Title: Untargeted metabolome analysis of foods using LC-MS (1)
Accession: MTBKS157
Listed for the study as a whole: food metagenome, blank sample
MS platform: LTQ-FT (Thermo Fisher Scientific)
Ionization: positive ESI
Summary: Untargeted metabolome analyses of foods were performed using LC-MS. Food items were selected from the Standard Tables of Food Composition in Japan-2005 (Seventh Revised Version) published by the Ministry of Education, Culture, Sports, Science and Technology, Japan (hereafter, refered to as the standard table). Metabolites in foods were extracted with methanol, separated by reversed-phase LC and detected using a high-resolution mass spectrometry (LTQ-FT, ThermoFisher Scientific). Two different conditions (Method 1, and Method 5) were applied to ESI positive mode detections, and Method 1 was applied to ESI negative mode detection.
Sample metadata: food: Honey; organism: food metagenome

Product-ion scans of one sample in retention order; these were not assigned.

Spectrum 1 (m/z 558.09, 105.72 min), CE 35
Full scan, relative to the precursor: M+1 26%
m/z, int [%]
540.1902, 66
492.8716, 70
480.1666, 39
441.1412, 11
438.6677, 77
396.2070, 100
306.2003, 45

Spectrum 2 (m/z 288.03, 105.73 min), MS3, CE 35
m/z, int [%]
269.9312, 28
258.0506, 19
257.2086, 31
239.9595, 100
227.8793, 87
224.0022, 11
209.8926, 14

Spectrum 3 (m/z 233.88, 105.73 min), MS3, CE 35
m/z, int [%]
216.0048, 100
203.8361, 21
185.8692, 16

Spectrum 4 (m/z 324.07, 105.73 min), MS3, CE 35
m/z, int [%]
293.7572, 100
288.2640, 21
287.6529, 56
234.3267, 44

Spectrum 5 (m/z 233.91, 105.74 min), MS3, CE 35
m/z, int [%]
215.9485, 100
204.0123, 22
185.9475, 23
173.7666, 6

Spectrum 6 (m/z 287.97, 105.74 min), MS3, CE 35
m/z, int [%]
269.8541, 27
257.7579, 17
257.0604, 8
239.9786, 100
227.9750, 65
209.9883, 9

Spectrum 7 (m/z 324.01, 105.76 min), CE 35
m/z, int [%]
305.9958, 46
287.9247, 94
270.0499, 22
268.2119, 92
233.9340, 100
212.0686, 5
203.8657, 6
197.7974, 6
185.9289, 11

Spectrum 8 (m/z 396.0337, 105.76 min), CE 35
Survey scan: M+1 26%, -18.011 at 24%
m/z, int [%]
383.0827, 11
381.1584, 14
380.3581, 7
378.0446, 94
375.4262, 5
366.0717, 24
365.0092, 5
350.3654, 13
337.0041, 26
336.0544, 41
317.7848, 7
305.8925, 25
301.7325, 4
294.0435, 20
289.8983, 10
287.9131, 9
277.3115, 6
275.9844, 100
263.8795, 7
233.8817, 73
216.0931, 8
185.0580, 4

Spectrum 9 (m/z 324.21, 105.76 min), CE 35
m/z, int [%]
306.0201, 40
293.9283, 4
287.9240, 77
269.8414, 27
268.1269, 100
264.0099, 6
251.8744, 9
239.9470, 8
233.9228, 85
185.9657, 13

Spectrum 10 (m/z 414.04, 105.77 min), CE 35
m/z, int [%]
405.8901, 9
404.8602, 32
395.8263, 18
394.8983, 18
389.2134, 17
386.1384, 17
385.1659, 16
384.3396, 44
383.7000, 20
373.0197, 5
361.4253, 17
324.0880, 100
315.0520, 6
294.0055, 17

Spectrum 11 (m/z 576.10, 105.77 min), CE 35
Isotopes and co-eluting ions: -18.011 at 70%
m/z, int [%]
558.0284, 33
556.5419, 100
486.1060, 63
459.1187, 33

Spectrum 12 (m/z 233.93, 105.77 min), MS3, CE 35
m/z, int [%]
215.9689, 100
203.9683, 71
185.9767, 26

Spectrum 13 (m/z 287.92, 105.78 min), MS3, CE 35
m/z, int [%]
269.8821, 22
257.7442, 24
239.9660, 100
227.9312, 82
211.8404, 7
209.7776, 4
203.5842, 5
202.1644, 7

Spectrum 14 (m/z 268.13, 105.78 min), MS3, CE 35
m/z, int [%]
252.2078, 7
240.2914, 4
212.0709, 100

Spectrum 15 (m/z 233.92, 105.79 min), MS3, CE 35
m/z, int [%]
216.0025, 100
203.6942, 37
198.1383, 15
185.9091, 20

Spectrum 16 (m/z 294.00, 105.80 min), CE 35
m/z, int [%]
275.9940, 100
234.0363, 17

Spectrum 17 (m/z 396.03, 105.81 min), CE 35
m/z, int [%]
383.1721, 29
380.9662, 6
379.2265, 16
377.9753, 50
377.2583, 38
371.8857, 40
361.8615, 13
359.8677, 13
355.8713, 13
351.0792, 8
349.7919, 7
336.8929, 12
336.0908, 100
316.0248, 9
305.9827, 55
302.0643, 7
293.7205, 6
283.9802, 8
279.8404, 13
275.9879, 28
234.0624, 78
215.8434, 21
189.8079, 8

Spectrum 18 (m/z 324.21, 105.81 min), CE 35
m/z, int [%]
305.9921, 31
288.0227, 76
269.9208, 16
268.2402, 100
264.0479, 4
257.9348, 8
240.0159, 9
233.9429, 62
215.8709, 5
203.8281, 5
186.0053, 11

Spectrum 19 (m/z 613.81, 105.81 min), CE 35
m/z, int [%]
574.3240, 33
567.0505, 100
512.9355, 18

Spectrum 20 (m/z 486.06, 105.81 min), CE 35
m/z, int [%]
467.6982, 8
461.5306, 100
456.7586, 20
453.8351, 26
444.5309, 22
417.4176, 45
408.9915, 13
365.9152, 27
348.0275, 12
323.9933, 20
307.0526, 19
306.2615, 12
287.9024, 40
240.0430, 13

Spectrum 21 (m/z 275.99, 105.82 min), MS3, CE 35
m/z, int [%]
257.9938, 64
246.1093, 38
240.0858, 22
234.9088, 4
231.8985, 11
229.3247, 7
228.0348, 66
218.0414, 4
217.0019, 7
215.7488, 12
211.8537, 4
209.9543, 57
203.9101, 19
199.8483, 100
198.0021, 65
187.8403, 8
186.0108, 6
183.8423, 9
181.9139, 10
175.7557, 8
173.8922, 98
169.9990, 61
145.7132, 5
113.9440, 5

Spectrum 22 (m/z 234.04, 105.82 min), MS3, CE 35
m/z, int [%]
216.0408, 100
186.1325, 7
173.9312, 16

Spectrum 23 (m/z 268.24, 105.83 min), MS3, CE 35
m/z, int [%]
252.2029, 9
212.1079, 100

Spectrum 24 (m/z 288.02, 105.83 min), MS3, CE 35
m/z, int [%]
257.5647, 9
239.9082, 100
229.9863, 16
227.8261, 58
224.0560, 7
211.8938, 10
186.1490, 16

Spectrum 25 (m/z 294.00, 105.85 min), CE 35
m/z, int [%]
276.0692, 100
234.0320, 12
203.9032, 9

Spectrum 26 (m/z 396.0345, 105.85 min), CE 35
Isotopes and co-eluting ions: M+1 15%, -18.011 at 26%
m/z, int [%]
383.0290, 12
382.2756, 9
377.9581, 100
373.3211, 19
371.7291, 13
366.1693, 7
353.8611, 6
347.6693, 14
342.1136, 8
336.9582, 21
336.0965, 41
321.9093, 9
318.2231, 12
306.0175, 40
301.8867, 13
299.3173, 17
276.0031, 55
272.0732, 5
234.2265, 31
216.0104, 8

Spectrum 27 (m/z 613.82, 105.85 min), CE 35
m/z, int [%]
528.6931, 6
513.9047, 20
490.6708, 100
158.4319, 6

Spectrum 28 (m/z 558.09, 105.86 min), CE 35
m/z, int [%]
536.9134, 100
291.8764, 26

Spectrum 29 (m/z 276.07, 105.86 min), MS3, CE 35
m/z, int [%]
257.9476, 46
245.8693, 28
239.8694, 19
227.9709, 41
222.0450, 5
217.9607, 21
215.8216, 41
209.8757, 7
204.0062, 22
200.0302, 42
197.8580, 30
173.7866, 100
169.8792, 13

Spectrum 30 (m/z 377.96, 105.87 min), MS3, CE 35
m/z, int [%]
246.0192, 30
233.9751, 100
173.9298, 27
